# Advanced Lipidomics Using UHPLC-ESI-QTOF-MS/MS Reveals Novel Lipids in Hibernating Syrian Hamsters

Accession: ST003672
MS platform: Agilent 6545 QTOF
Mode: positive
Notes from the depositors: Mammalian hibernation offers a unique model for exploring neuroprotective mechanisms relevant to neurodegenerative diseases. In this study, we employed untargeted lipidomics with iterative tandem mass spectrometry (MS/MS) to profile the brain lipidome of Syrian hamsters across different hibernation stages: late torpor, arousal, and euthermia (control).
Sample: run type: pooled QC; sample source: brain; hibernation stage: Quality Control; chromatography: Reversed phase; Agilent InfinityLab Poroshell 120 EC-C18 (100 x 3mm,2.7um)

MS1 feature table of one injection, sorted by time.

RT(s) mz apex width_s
960 880.832 6.8e3 9
960 885.787 3.1e3 9
960 901.761 3.0e3 9
961 313.024 1.1e3 123
961 285.030 1.1e3 321
963 300.202 2.0e3 388
963 297.987 7.8e2 99
964 447.347 1.0e3 284
965 128.126 1.4e3 12
967 110.084 1.0e3 38
970 140.143 1.3e3 347
970 443.345 1.1e3 256
970 393.008 1.0e3 243
971 327.002 1.1e3 158
971 309.228 7.9e2 74
971 367.033 7.6e2 281
973 333.335 1.5e3 356
976 935.875 2.0e3 24
977 226.990 1.3e3 43
977 271.973 8.4e2 310
977 894.844 8.0e2 32
978 151.123 7.7e2 100
980 128.126 1.2e3 9
981 326.378 4.3e3 432
983 541.451 1.1e3 352
983 961.891 8.6e2 25
986 267.017 1.2e3 227
987 167.154 2.0e3 381
988 385.179 1.4e3 341
989 483.409 2.2e3 423
989 159.000 1.5e3 328
990 493.025 9.9e2 316
991 987.905 7.6e2 27
993 520.333 1.8e3 419
995 159.037 1.3e3 340
996 377.015 1.2e3 206
996 575.028 1.1e3 303
996 465.388 8.9e2 40
998 190.126 1.1e3 331
999 126.128 2.7e3 361
1001 419.275 9.2e2 322
1002 345.232 8.7e2 280
1002 172.097 8.1e2 67
1003 256.977 1.1e3 89
1004 452.993 9.3e2 298
1004 461.286 7.9e2 247
1006 437.000 1.5e3 331
1010 126.111 3.2e3 368
1011 169.170 1.5e3 367
1011 226.992 1.3e3 20
1011 465.388 8.3e2 12
1012 213.045 1.3e3 171
1013 975.906 9.4e2 26
1014 564.359 1.5e3 359
1014 181.170 8.8e2 101
1015 908.863 7.0e3 11
1015 929.793 3.8e3 10
1015 372.322 9.0e2 99
1016 913.819 3.5e3 10
1017 117.147 7.8e2 202
1017 337.180 7.6e2 99
1018 226.989 1.2e3 10
1018 689.020 7.9e2 245
1019 112.112 3.8e3 363
1020 363.311 1.0e3 335
1021 199.187 8.9e2 103
1022 296.295 9.2e2 57
1023 140.126 1.9e3 341
1024 392.990 1.1e3 181
1027 241.040 2.9e3 330
1027 110.084 8.5e2 6
1027 742.993 7.7e2 293
1028 607.018 9.7e2 312
1029 216.959 1.1e3 6
1030 213.009 7.8e3 335
1030 465.388 8.6e2 34
1031 305.303 3.3e3 426
1032 226.988 1.1e3 8
1033 226.991 1.2e3 22
1033 519.002 9.0e2 308
1037 963.906 2.3e3 13
1037 922.876 1.0e3 30
1037 370.991 9.3e2 306
1041 609.593 7.7e2 277
1042 356.334 1.1e3 95
1042 110.084 8.7e2 37
1043 416.373 8.3e2 37
1044 178.134 1.2e3 169
1045 198.185 4.2e3 366
1045 765.577 8.1e2 280
1046 158.154 9.0e2 297
1049 318.279 8.0e2 192
1052 439.382 1.9e3 430
1052 244.955 1.3e3 328
1052 157.140 1.2e3 352
1052 132.139 8.0e2 60
1054 400.345 1.0e3 29
1054 137.108 8.3e2 44
1056 399.023 9.2e2 308
1058 463.317 1.2e3 350
1059 428.376 1.1e3 68
1065 152.144 2.2e3 364
1065 644.995 1.3e3 313
1066 268.300 8.9e2 258
1069 110.097 8.7e3 368
1071 977.922 1.8e3 14
1071 450.341 9.7e2 30
1072 152.107 1.0e3 97
1073 784.981 1.0e3 317
1074 465.030 8.4e2 307
1076 269.035 3.0e3 325
1076 198.993 1.7e3 26
1076 184.979 1.0e3 7
1076 323.043 7.9e2 239
1077 104.992 6.4e3 360
1077 186.995 3.2e3 353
1077 448.999 2.9e3 274
1077 546.997 2.4e3 309
1077 670.988 1.8e3 40
1077 226.989 1.4e3 23
1077 588.985 1.4e3 54
1077 768.986 1.3e3 291
1077 752.991 1.3e3 48
1077 629.000 1.1e3 79
1077 366.996 9.1e2 282
1077 503.007 8.8e2 56
1078 531.002 2.8e3 214
1078 433.005 2.4e3 6
1078 405.010 2.3e3 301
1078 572.990 2.0e3 9
1078 515.008 2.0e3 6
1078 351.002 2.0e3 79
1078 654.994 1.9e3 7
1078 323.007 1.9e3 312
1078 556.996 1.7e3 6
1078 638.999 1.7e3 4
1078 736.996 1.5e3 4
1078 778.982 8.2e2 5
1079 228.984 3.3e3 11
1079 104.107 1.8e3 7
1079 392.990 1.7e3 7
1079 474.993 8.3e2 10
1080 188.968 1.6e3 6
1080 242.977 1.5e3 5
1080 352.975 1.3e3 4
1080 270.972 9.5e2 5
1081 818.590 5.4e3 6
1081 846.620 2.9e3 6
1081 103.956 2.1e3 8
1081 872.637 1.6e3 5
1081 206.910 1.1e3 7
1081 832.606 9.9e2 5
1081 788.615 9.9e2 7
1081 840.572 9.7e2 8
1081 858.622 9.3e2 6
1081 868.603 8.9e2 5
1081 246.924 8.9e2 6
1081 164.958 8.6e2 4
1081 330.901 8.5e2 6
1082 164.921 6.6e3 6
1082 844.606 6.6e3 6
1082 248.897 1.8e3 5
1082 306.853 1.5e3 4
1082 866.588 1.2e3 6
1082 395.412 1.1e3 5
1082 129.139 9.1e2 6
1082 105.954 8.4e2 8
1082 149.931 8.3e2 6
1082 147.931 7.6e2 9
1083 106.905 4.0e3 8
1083 108.904 3.8e3 8
1083 215.223 1.8e3 7
1083 146.165 1.1e3 6
1083 290.886 8.8e2 5
1084 203.223 1.2e3 7
1085 760.585 1.5e3 10
1085 227.223 1.3e3 13
1092 132.077 8.6e2 19
1093 155.975 8.6e2 16
